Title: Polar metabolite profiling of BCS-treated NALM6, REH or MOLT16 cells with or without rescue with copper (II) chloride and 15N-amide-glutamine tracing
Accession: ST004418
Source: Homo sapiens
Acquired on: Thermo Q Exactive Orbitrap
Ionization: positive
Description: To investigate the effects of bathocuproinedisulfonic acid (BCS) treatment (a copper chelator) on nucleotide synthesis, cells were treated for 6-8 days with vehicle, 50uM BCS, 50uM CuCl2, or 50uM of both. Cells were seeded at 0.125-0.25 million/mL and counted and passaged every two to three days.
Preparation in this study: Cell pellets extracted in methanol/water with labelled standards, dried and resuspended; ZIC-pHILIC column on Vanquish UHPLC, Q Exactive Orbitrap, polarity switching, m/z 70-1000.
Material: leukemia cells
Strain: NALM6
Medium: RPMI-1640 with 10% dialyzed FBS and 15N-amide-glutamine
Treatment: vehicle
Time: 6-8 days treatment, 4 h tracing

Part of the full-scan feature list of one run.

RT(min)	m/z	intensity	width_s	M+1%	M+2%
3.83	156.077	5.3e4	19	-	-
3.83	748.519	5.3e4	20	-	-
3.86	150.113	3.5e5	29	-	-
3.86	359.052	1.8e5	20	-	-
3.86	446.018	1.6e5	17	-	-
3.86	270.315	1.2e5	58	-	-
3.86	284.059	7.5e4	33	-	-
3.86	344.226	6.6e4	19	-	-
3.86	295.210	5.6e4	39	-	-
3.86	253.110	5.2e4	10	-	-
3.88	213.087	2.8e5	58	-	-
3.88	154.050	1.4e5	32	-	-
3.88	176.092	7.4e4	19	-	-
3.88	194.085	5.3e4	16	-	-
3.91	215.102	3.2e5	44	-	-
3.91	722.506	6.6e4	31	-	-
3.91	90.546	6.5e4	54	-	-
3.93	230.065	9.7e4	26	-	-
3.93	270.096	5.8e4	23	-	-
3.95	252.107	3.9e5	25	-	-
3.95	459.974	7.3e4	26	-	-
3.95	381.169	5.7e4	17	-	-
3.98	206.083	1.3e5	38	-	-
3.98	182.091	1.1e5	33	-	-
3.98	362.156	6.4e4	47	-	-
4.00	301.101	6.9e5	31	16	-
4.00	155.045	1.4e5	39	-	-
4.00	255.097	5.8e4	19	-	-
4.03	157.061	1.8e5	51	-	-
4.03	157.097	1.6e5	38	-	-
4.03	337.101	8.3e4	57	-	-
4.03	90.108	8.0e4	12	-	-
4.03	93.021	7.4e4	108	-	-
4.03	151.087	7.2e4	58	-	-
4.05	112.087	8.2e4	12	-	-
4.08	83.060	6.3e5	52	-	-
4.08	449.968	4.3e5	63	-	-
4.08	262.200	5.5e4	29	-	-
4.10	90.108	1.1e5	13	-	-
4.10	128.143	6.0e4	26	-	-
4.12	130.050	3.6e5	26	-	-
4.12	303.070	1.7e5	29	-	-
4.12	87.399	6.5e4	9	-	-
4.15	162.076	5.5e5	44	7	-
4.15	164.092	9.3e4	33	-	-
4.15	187.071	6.7e4	32	-	-
4.15	130.123	5.8e4	35	-	-
4.17	842.945	3.7e5	52	64	-
4.17	103.087	7.7e4	16	-	-
4.20	137.059	6.0e5	22	13	58
4.20	481.048	7.4e4	13	-	-
4.20	775.598	6.8e4	19	-	-
4.22	125.071	3.8e5	17	-	-
4.22	112.039	1.3e5	22	-	-
4.22	199.072	7.5e4	29	-	-
4.22	396.198	6.5e4	28	-	-
4.22	419.112	5.4e4	13	-	-
4.25	136.065	7.5e4	12	-	-
4.25	237.163	7.3e4	84	-	-
4.25	271.093	5.6e4	10	-	-
4.27	753.554	6.0e4	13	-	-
4.27	87.399	5.3e4	26	-	-
4.27	129.102	5.3e4	23	-	-
4.29	413.993	6.9e5	22	-	-
4.29	260.075	8.3e4	77	-	-
4.29	102.128	7.1e4	13	-	-
4.29	288.195	5.6e4	20	-	-
4.29	182.009	5.5e4	39	-	-
4.32	414.042	1.3e5	15	-	-
4.32	180.066	8.5e4	54	-	-
4.32	403.118	6.3e4	41	-	-
4.32	307.266	5.9e4	99	-	-
4.32	152.082	5.8e4	13	-	-
4.32	155.107	5.4e4	9	-	-
4.34	218.138	1.7e5	28	-	-
4.34	217.082	1.2e5	22	-	-
4.34	84.509	1.0e5	19	-	-
4.34	243.049	8.3e4	12	-	-
4.34	844.942	7.4e4	58	-	-
4.34	123.080	6.0e4	29	-	-
4.37	120.081	2.7e5	6	-	-
4.37	281.098	1.1e5	20	-	-
4.37	716.554	7.1e4	10	-	-
4.37	193.122	7.0e4	19	-	-
4.37	484.255	5.3e4	22	-	-
4.39	355.004	9.0e4	13	-	-
4.39	114.066	6.9e4	16	-	-
4.39	210.134	6.3e4	20	-	-
4.39	766.567	6.0e4	9	-	-
4.42	127.039	1.4e5	35	-	-
4.42	403.303	6.8e4	68	-	-
4.42	146.118	6.5e4	58	-	-
4.42	114.055	5.9e4	25	-	-
4.44	241.154	2.2e5	36	-	-
4.44	286.090	1.5e5	22	-	-
4.46	229.154	8.1e4	49	-	-
4.49	396.959	1.6e5	57	-	-
4.49	259.091	8.4e4	28	-	-
4.49	280.161	6.9e4	54	-	-
4.49	241.081	6.1e4	17	-	-
4.49	493.980	5.9e4	20	-	-
4.49	191.028	5.3e4	10	-	-
4.49	396.198	5.2e4	16	-	-
4.51	283.092	9.8e4	26	-	-
4.51	219.174	7.3e4	55	-	-
4.51	90.055	6.5e4	29	-	-
4.54	128.034	9.1e4	30	-	-
4.54	113.023	5.8e4	32	-	-
4.56	245.095	3.0e5	64	-	-
4.56	315.173	6.4e4	68	-	-
4.58	278.086	1.5e5	25	-	-
4.58	158.190	1.5e5	44	-	-
4.58	215.139	8.6e4	46	-	-
4.58	115.087	8.3e4	12	-	-
4.58	403.004	8.2e4	44	-	-
4.58	347.107	8.2e4	19	-	-
4.58	227.085	7.9e4	61	-	-
4.58	271.044	6.9e4	22	-	-
4.58	350.155	6.1e4	15	-	-
4.61	306.080	7.6e4	22	-	-
4.61	241.027	7.4e4	15	-	-
4.63	681.477	6.2e4	28	-	-
4.66	125.071	5.0e5	36	11	-
4.66	184.097	8.2e4	73	-	-
4.66	84.508	6.8e4	9	-	-
4.66	381.169	5.6e4	28	-	-
4.68	398.009	1.4e5	41	-	-
4.68	576.004	9.9e4	36	-	-
4.68	818.927	8.7e4	89	-	-
4.68	157.134	6.6e4	39	-	-
4.68	274.091	6.6e4	15	-	-
4.68	165.066	6.3e4	28	-	-
4.68	103.955	6.2e4	17	-	-
4.68	461.207	6.1e4	12	-	-
4.68	152.082	5.9e4	13	-	-
4.68	344.226	5.4e4	23	-	-
4.71	491.983	3.6e5	140	-	-
4.71	604.057	1.0e5	23	-	-
4.71	272.185	6.6e4	48	-	-
4.71	130.123	6.6e4	32	-	-
4.71	158.045	6.5e4	13	-	-
4.71	288.195	5.6e4	26	-	-
4.71	174.040	5.5e4	55	-	-
4.73	381.990	1.1e5	65	-	-
4.73	536.167	7.3e4	80	-	-
4.73	545.037	6.7e4	57	-	-
4.73	445.175	6.4e4	20	-	-
4.73	98.071	6.1e4	19	-	-
4.75	201.087	4.3e5	39	-	-
4.75	89.995	2.5e5	12	-	-
4.75	90.547	8.9e4	62	-	-
4.75	594.029	8.8e4	22	-	-
4.75	287.086	7.7e4	55	-	-
4.78	257.115	3.2e5	22	-	-
4.78	256.107	1.4e5	26	-	-
4.78	187.181	1.3e5	17	-	-
4.80	253.116	5.0e5	23	-	-
4.80	176.121	9.2e4	16	-	-
4.80	199.117	8.3e4	22	-	-
4.80	217.140	6.4e4	23	-	-
4.80	208.170	5.8e4	33	-	-
4.83	118.065	2.3e5	32	-	-
4.83	178.118	8.8e4	26	-	-
4.83	147.081	7.2e4	77	-	-
4.83	114.073	6.0e4	28	-	-
4.85	111.081	2.7e5	26	-	-
4.85	869.938	1.4e5	61	-	-
4.85	103.054	1.3e5	28	-	-
4.85	131.049	1.0e5	28	-	-
4.85	129.110	8.5e4	13	-	-
4.85	413.943	7.8e4	12	-	-
4.85	502.244	6.4e4	32	-	-
4.85	403.232	5.9e4	48	-	-
4.85	207.113	5.8e4	17	-	-
4.85	98.078	5.3e4	13	-	-
4.85	350.155	5.3e4	15	-	-
4.87	190.086	7.1e4	25	-	-
4.87	91.054	6.5e4	60	-	-
4.90	121.084	3.8e5	25	-	-
4.90	140.079	1.5e5	26	-	-
4.90	572.083	1.4e5	22	-	-
4.90	255.128	1.3e5	26	-	-
4.90	193.159	7.0e4	30	-	-
4.90	254.107	6.9e4	10	-	-
4.90	112.076	6.6e4	20	-	-
4.90	362.155	6.6e4	12	-	-
4.90	226.159	5.8e4	45	-	-
4.92	124.085	2.0e5	19	-	-
4.92	562.056	9.5e4	29	-	-
4.95	231.097	1.4e5	28	-	-
4.95	152.108	1.0e5	30	-	-
4.95	176.107	9.9e4	16	-	-
4.95	267.083	6.1e4	38	-	-
4.97	413.951	1.1e5	17	-	-
4.97	492.985	8.7e4	156	-	-
4.97	100.076	6.6e4	33	-	-
4.97	123.080	5.6e4	30	-	-
5.00	186.076	3.5e5	29	-	-
5.00	187.072	1.5e5	25	-	-
5.00	212.955	5.5e4	16	-	-
5.02	182.045	1.7e5	22	-	-
5.02	779.969	6.9e4	20	-	-
5.04	136.087	1.9e5	6	-	-
5.04	152.082	9.6e4	6	-	-
5.04	216.086	9.6e4	25	-	-
5.04	206.103	5.6e4	13	-	-
5.07	414.058	9.8e4	26	-	-
5.07	103.039	8.9e4	41	-	-
5.07	413.782	7.6e4	65	-	-
5.09	183.077	7.2e4	55	-	-
5.14	413.959	1.7e5	17	-	-
5.14	184.061	9.0e4	44	-	-
5.17	304.050	7.9e4	156	-	-
5.17	414.066	5.8e4	12	-	-
5.19	232.081	3.3e5	28	-	-
5.19	810.035	1.3e5	19	-	-
5.19	414.978	1.1e5	17	-	-
5.21	138.066	7.1e5	13	-	-
5.21	127.087	7.0e5	6	-	-
5.21	181.109	7.0e5	10	-	-
5.21	791.962	6.9e5	7	-	-
5.21	149.082	6.9e5	13	-	-
5.21	126.103	6.4e5	19	-	-
5.21	165.114	6.4e5	9	-	-
5.21	190.109	6.4e5	6	-	-
5.21	202.109	6.3e5	6	-	-
5.21	138.103	6.1e5	9	-	-
5.21	167.093	6.0e5	7	-	-
5.21	145.097	5.9e5	15	-	-
5.21	177.114	5.6e5	10	-	-
5.21	178.098	5.5e5	13	-	-
5.21	164.082	5.5e5	13	-	-
5.21	164.093	5.4e5	15	-	-
5.21	168.113	5.4e5	10	-	-
5.21	139.098	5.3e5	15	-	-
5.21	156.077	5.3e5	9	-	-
5.21	165.077	5.2e5	15	-	-
5.21	155.082	5.2e5	17	-	-
5.21	85.076	5.2e5	12	-	-
5.21	191.093	5.1e5	12	-	-
5.21	102.066	5.0e5	15	-	-
5.21	139.087	5.0e5	7	-	-
5.21	205.108	5.0e5	12	-	-
5.21	176.093	4.8e5	9	-	-
5.21	206.104	4.5e5	6	-	-
5.21	178.109	4.4e5	15	-	-
5.21	131.082	4.4e5	15	-	-
5.21	161.082	4.4e5	10	-	-
5.21	188.093	4.3e5	15	-	-
5.21	141.077	4.3e5	10	-	-
5.21	137.071	4.0e5	6	-	-
5.21	216.124	3.8e5	12	-	-
5.21	153.077	3.7e5	15	-	-
5.21	207.124	3.7e5	12	-	-
5.21	184.108	3.7e5	13	-	-
5.21	197.104	3.7e5	12	-	-
5.21	134.071	3.6e5	7	-	-
5.21	218.103	3.5e5	7	-	-
5.21	294.053	3.4e5	10	-	-
5.21	195.088	3.1e5	15	-	-
5.21	117.066	3.1e5	12	-	-
5.21	123.055	3.0e5	6	-	-
5.21	189.114	3.0e5	12	-	-
5.21	477.949	3.0e5	6	-	-
5.21	115.087	2.9e5	13	-	-
5.21	217.108	2.8e5	7	-	-
5.21	544.034	2.8e5	57	-	-
5.21	95.060	2.6e5	6	-	-
5.21	241.027	2.6e5	9	-	-
5.21	284.069	2.3e5	16	-	-
5.21	142.061	2.3e5	12	-	-
5.21	158.092	2.2e5	13	-	-
5.21	214.109	2.1e5	12	-	-
5.21	103.087	2.1e5	13	-	-
5.21	213.098	2.1e5	6	-	-
5.21	214.071	2.0e5	23	-	-
5.21	151.087	1.9e5	13	-	-
5.21	156.113	1.9e5	12	-	-
5.21	203.104	1.8e5	10	-	-
5.21	109.076	1.8e5	13	-	-
5.21	228.123	1.8e5	16	-	-
5.21	84.056	1.8e5	17	-	-
5.21	184.006	1.8e5	121	-	-
5.21	244.119	1.7e5	15	-	-
5.21	89.071	1.7e5	16	-	-
5.21	307.048	1.6e5	7	-	-
5.21	181.991	1.6e5	6	-	-
5.21	127.050	1.4e5	16	-	-
5.21	127.098	1.4e5	15	-	-
5.21	90.547	1.4e5	80	-	-
5.21	760.955	1.3e5	23	-	-
5.21	380.983	1.2e5	68	-	-
5.21	246.098	1.2e5	15	-	-
5.21	581.008	1.1e5	39	-	-
5.21	362.972	9.6e4	94	-	-
5.21	394.014	9.2e4	42	-	-
5.21	142.086	7.7e4	10	-	-
5.24	129.066	4.8e5	19	-	-
5.24	243.060	9.2e4	32	-	-
5.24	145.986	6.1e4	58	-	-
5.26	103.955	7.5e4	57	-	-
5.29	87.092	6.7e5	19	-	-
5.29	111.055	6.1e5	19	-	-
5.29	280.161	5.3e4	20	-	-
5.31	152.082	4.8e5	9	-	-
5.31	114.055	8.9e4	19	-	-
5.31	560.045	7.2e4	22	-	-
5.31	130.060	5.9e4	30	-	-
5.31	300.200	5.6e4	20	-	-
5.31	768.582	5.2e4	19	-	-
5.33	200.176	1.7e5	17	-	-
5.33	157.134	7.9e4	38	-	-
5.36	175.098	5.6e5	9	-	-
5.36	153.114	4.3e5	19	-	-
5.36	128.082	3.5e5	19	-	-
5.36	187.098	3.2e5	16	-	-
5.36	442.036	2.4e5	16	-	-
5.36	99.055	1.9e5	9	-	-
5.36	227.103	1.6e5	17	-	-
5.41	132.097	9.2e4	12	-	-
5.43	188.056	1.7e5	16	-	-
5.46	528.075	4.2e5	42	-	-
5.46	209.092	7.6e4	32	-	-
5.48	130.159	6.4e5	17	10	-
5.48	85.076	4.6e5	9	-	-
5.48	413.967	4.5e5	68	-	-
5.48	103.500	2.1e5	83	-	-
5.50	83.060	7.0e5	6	-	-
5.50	101.071	4.7e5	4	-	-
5.50	309.064	3.7e5	9	-	-
5.50	791.962	3.1e5	7	-	-
5.50	211.071	2.8e5	19	-	-
5.50	152.082	2.2e5	10	-	-
5.50	241.027	1.7e5	6	-	-
5.53	140.082	6.4e5	4	-	-
5.53	97.076	6.4e5	7	-	-
5.53	151.098	4.7e5	4	-	-
5.53	136.087	4.1e5	7	-	-
5.53	111.092	3.6e5	9	-	-
5.53	179.093	3.4e5	9	-	-
5.53	122.071	3.2e5	10	-	-
5.53	204.123	2.8e5	33	-	-
5.53	175.098	2.4e5	6	-	-
5.53	127.087	2.4e5	6	-	-
5.53	247.092	2.0e5	19	-	-
5.53	156.077	1.8e5	7	-	-
5.53	217.119	1.4e5	7	-	-
5.53	229.081	1.1e5	19	-	-
5.53	90.217	7.9e4	70	-	-
5.53	128.034	7.1e4	10	-	-
5.53	193.144	6.1e4	16	-	-
5.53	285.107	6.0e4	19	-	-
5.55	380.963	2.0e5	52	-	-
5.55	447.346	5.3e4	39	-	-
5.60	90.108	4.3e5	60	-	-
5.60	418.007	2.8e5	42	-	-
5.60	396.978	2.1e5	20	-	-
5.60	350.985	1.4e5	38	-	-
5.60	90.219	1.3e5	68	-	-
5.60	140.107	6.7e4	25	-	-
5.60	172.170	5.9e4	13	-	-
5.60	90.330	5.3e4	12	-	-
5.62	379.970	3.1e5	58	-	-
5.62	413.959	1.9e5	30	-	-
5.62	276.070	1.1e5	36	-	-
5.62	90.220	8.3e4	58	-	-
5.62	536.166	6.8e4	9	-	-
5.62	302.246	5.8e4	16	-	-
5.65	266.087	8.5e4	15	-	-
5.65	268.081	6.1e4	29	-	-
5.67	581.008	9.4e4	36	-	-
5.70	108.044	1.8e5	41	-	-
5.70	309.125	8.9e4	15	-	-
5.70	667.008	6.3e4	17	-	-
5.70	697.015	5.5e4	15	-	-
5.70	91.054	5.4e4	25	-	-
5.72	215.066	2.8e5	85	-	-
5.72	287.086	1.9e5	20	-	-
5.72	403.003	1.0e5	23	-	-
5.72	791.962	9.6e4	6	-	-
5.72	272.075	5.3e4	15	-	-
5.75	158.045	7.0e5	19	-	-
5.75	415.096	4.8e5	16	20	-
5.75	271.037	4.4e5	23	15	-
5.75	398.975	2.2e5	20	-	-
5.75	128.059	1.1e5	22	-	-
5.75	345.085	1.0e5	15	-	-
5.75	529.078	1.0e5	41	-	-
5.75	285.071	8.3e4	26	-	-
5.75	200.056	7.4e4	30	-	-
5.75	260.075	7.2e4	38	-	-
5.75	208.064	6.7e4	15	-	-
5.75	123.080	6.2e4	38	-	-
5.77	146.980	4.4e5	129	-	-
5.77	535.092	1.5e5	22	-	-
5.77	438.059	1.5e5	22	-	-
5.77	217.097	9.4e4	15	-	-
5.77	112.051	9.2e4	32	-	-
5.77	526.022	8.8e4	19	-	-
5.77	113.048	8.3e4	16	-	-
